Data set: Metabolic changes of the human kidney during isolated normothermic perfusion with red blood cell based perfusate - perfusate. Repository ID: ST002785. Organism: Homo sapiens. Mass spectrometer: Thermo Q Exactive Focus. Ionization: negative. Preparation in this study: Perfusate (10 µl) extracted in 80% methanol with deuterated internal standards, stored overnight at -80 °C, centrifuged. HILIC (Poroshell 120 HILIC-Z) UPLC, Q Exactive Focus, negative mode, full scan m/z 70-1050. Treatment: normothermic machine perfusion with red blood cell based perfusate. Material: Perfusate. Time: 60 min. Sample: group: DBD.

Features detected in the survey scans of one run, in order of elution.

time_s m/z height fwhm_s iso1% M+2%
707 357.909 2.1e5 12 - -
707 819.870 2.0e5 9 - -
707 584.799 1.9e5 12 - -
707 626.837 2.6e5 3 - -
707 625.856 2.3e5 3 - -
707 879.307 2.1e5 8 - -
707 76.978 1.3e5 12 - -
708 158.072 2.1e5 4 - -
708 154.062 1.3e5 6 - -
708 554.844 2.7e5 11 - -
708 751.834 9.8e4 3 - -
709 173.282 2.4e5 12 - -
709 176.656 2.4e5 12 - -
709 801.816 1.7e5 4 - -
709 537.873 1.4e5 2 - -
709 908.349 1.2e5 2 - -
709 332.083 1.0e5 2 - -
709 412.847 1.0e5 2 - -
709 724.826 2.3e5 5 - -
709 199.957 2.1e5 7 - -
709 252.943 1.5e5 3 - -
709 116.071 8.8e4 2 - -
710 802.798 1.7e5 6 - -
710 177.964 1.9e5 4 - -
710 403.832 2.2e5 16 - -
710 130.087 1.1e5 10 - -
710 196.914 2.0e5 14 - -
710 186.928 1.7e5 3 - -
710 366.982 1.7e5 12 - -
710 714.817 1.7e5 7 - -
711 111.008 1.7e5 5 - -
711 570.800 1.7e5 16 - -
711 268.938 1.1e5 7 - -
711 564.836 8.0e4 5 - -
712 252.943 1.2e5 6 - -
712 751.833 9.4e4 3 - -
712 88.040 8.9e4 4 - -
712 496.025 9.1e4 4 - -
713 731.892 1.2e5 3 - -
713 195.051 1.6e5 7 - -
713 217.002 9.7e4 24 - -
713 348.865 9.5e4 2 - -
713 166.975 2.1e5 9 - -
713 935.892 1.0e5 5 - -
713 436.884 9.8e4 4 - -
714 116.071 8.4e4 10 - -
714 320.062 2.1e5 7 - -
714 162.893 1.6e5 11 - -
714 450.844 1.4e5 8 - -
714 201.025 1.5e5 13 - -
714 537.874 7.9e4 2 - -
714 111.000 7.0e4 2 - -
715 180.900 1.5e5 11 - -
715 186.929 1.2e5 4 - -
715 294.890 7.5e4 7 - -
715 351.100 2.2e5 3 - -
716 272.887 1.8e5 10 - -
716 284.267 1.4e5 5 - -
716 119.000 6.2e4 11 - -
717 205.035 1.0e5 3 - -
717 129.092 6.8e4 18 - -
717 378.912 6.4e4 7 - -
717 342.948 6.2e4 3 - -
717 165.951 1.3e5 18 - -
717 160.893 8.8e4 7 - -
717 101.024 1.2e5 15 - -
717 452.843 4.4e4 6 - -
717 177.964 1.3e5 7 - -
717 348.816 1.2e5 11 - -
717 252.944 9.2e4 11 - -
717 713.836 7.4e4 4 - -
717 329.029 6.9e4 8 - -
718 351.091 1.6e5 3 - -
718 85.029 9.4e4 9 - -
718 115.003 6.7e4 5 - -
718 394.857 5.2e4 5 - -
718 359.108 5.1e4 6 - -
718 579.796 4.4e4 3 - -
718 156.998 2.8e5 2 - -
718 120.035 1.3e5 97 - -
718 157.087 6.6e4 2 - -
718 465.041 8.2e4 9 - -
718 119.069 5.9e4 11 - -
719 96.960 7.6e4 4 - -
719 140.986 5.1e4 2 - -
719 156.894 1.6e5 9 - -
719 446.027 8.2e4 5 - -
719 394.872 5.7e4 8 - -
719 154.062 8.5e4 14 - -
719 164.895 7.0e4 8 - -
720 294.998 7.4e4 9 - -
720 164.011 7.1e4 6 - -
720 349.098 6.9e4 8 - -
720 312.900 4.0e4 2 - -
720 174.899 1.2e5 2 - -
720 171.139 1.0e5 2 - -
720 250.144 6.3e4 16 - -
720 802.798 4.4e4 5 - -
720 96.976 4.1e4 4 - -
720 79.966 4.0e4 4 - -
